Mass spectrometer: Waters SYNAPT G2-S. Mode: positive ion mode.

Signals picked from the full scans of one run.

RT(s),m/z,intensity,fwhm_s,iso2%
790,1112.551,3.1e3,6,-
790,985.326,3.0e3,6,-
790,982.013,3.0e3,5,-
790,935.711,2.7e3,6,-
790,936.563,2.7e3,6,-
790,982.484,2.7e3,5,-
790,935.412,2.5e3,5,-
790,1039.849,2.3e3,8,-
790,935.759,2.2e3,5,-
792,1097.605,7.6e3,7,-
792,984.857,7.5e3,6,-
792,1097.778,7.4e3,7,-
792,985.434,7.4e3,5,-
792,1097.720,7.0e3,7,-
792,985.487,6.9e3,6,-
792,1169.324,6.5e3,8,-
792,1100.599,6.5e3,7,-
792,1101.663,6.4e3,7,-
792,1036.679,6.3e3,7,-
792,1101.190,6.3e3,7,-
792,1097.546,6.1e3,7,-
792,982.170,6.1e3,6,-
792,982.224,5.9e3,6,-
792,1039.457,5.9e3,7,-
792,1100.539,5.9e3,6,-
792,1101.254,5.7e3,7,-
792,1100.424,5.7e3,7,-
792,1039.344,5.4e3,6,-
792,1169.078,5.4e3,7,-
792,1170.010,5.4e3,6,-
792,1100.719,5.1e3,7,-
792,982.117,5.0e3,5,-
792,982.380,5.0e3,6,-
792,1101.776,5.0e3,7,-
792,1037.072,4.9e3,6,-
792,933.262,4.9e3,6,-
792,935.613,4.8e3,5,-
792,984.802,4.8e3,6,-
792,1097.957,4.7e3,7,-
792,1169.138,4.5e3,7,-
792,985.958,4.5e3,5,-
792,1100.483,4.3e3,8,-
792,1170.644,4.3e3,6,-
792,1100.951,3.8e3,7,-
792,1101.129,3.7e3,6,-
792,1050.631,3.6e3,9,-
792,985.903,3.6e3,6,-
792,1182.020,3.2e3,7,-
792,985.017,3.1e3,6,-
792,1181.646,3.1e3,7,-
792,1039.064,2.4e3,7,-
792,116.975,1.9e3,23,-
792,1102.082,1.8e3,7,-
793,1169.391,7.8e3,7,-
793,1112.190,7.2e3,7,-
793,1170.767,5.8e3,6,-
793,1166.008,5.1e3,6,-
793,1169.811,4.9e3,5,-
793,1100.778,4.2e3,7,-
793,1111.914,4.1e3,5,-
795,113.964,4.6e3,25,-
799,114.960,5.3e2,6,-
800,247.893,4.6e2,7,-
801,115.967,6.1e2,6,-
802,116.951,5.0e2,21,-
804,209.939,4.7e2,36,-
804,392.816,4.2e2,17,-
805,137.988,1.4e3,23,-
805,258.887,4.9e2,9,-
805,158.962,4.7e2,29,-
806,159.957,1.9e3,28,-
806,195.913,7.0e2,36,-
806,276.883,5.3e2,14,-
808,130.967,4.2e2,18,-
809,117.935,4.3e2,16,-
811,201.888,4.2e2,22,-
812,276.886,5.1e2,17,-
816,126.972,4.5e2,12,-
816,112.956,4.4e2,25,-
821,173.984,5.8e2,26,-
830,102.014,5.4e2,33,-
840,137.988,5.0e2,17,-
861,131.004,4.1e2,25,-
868,103.009,4.6e2,7,-
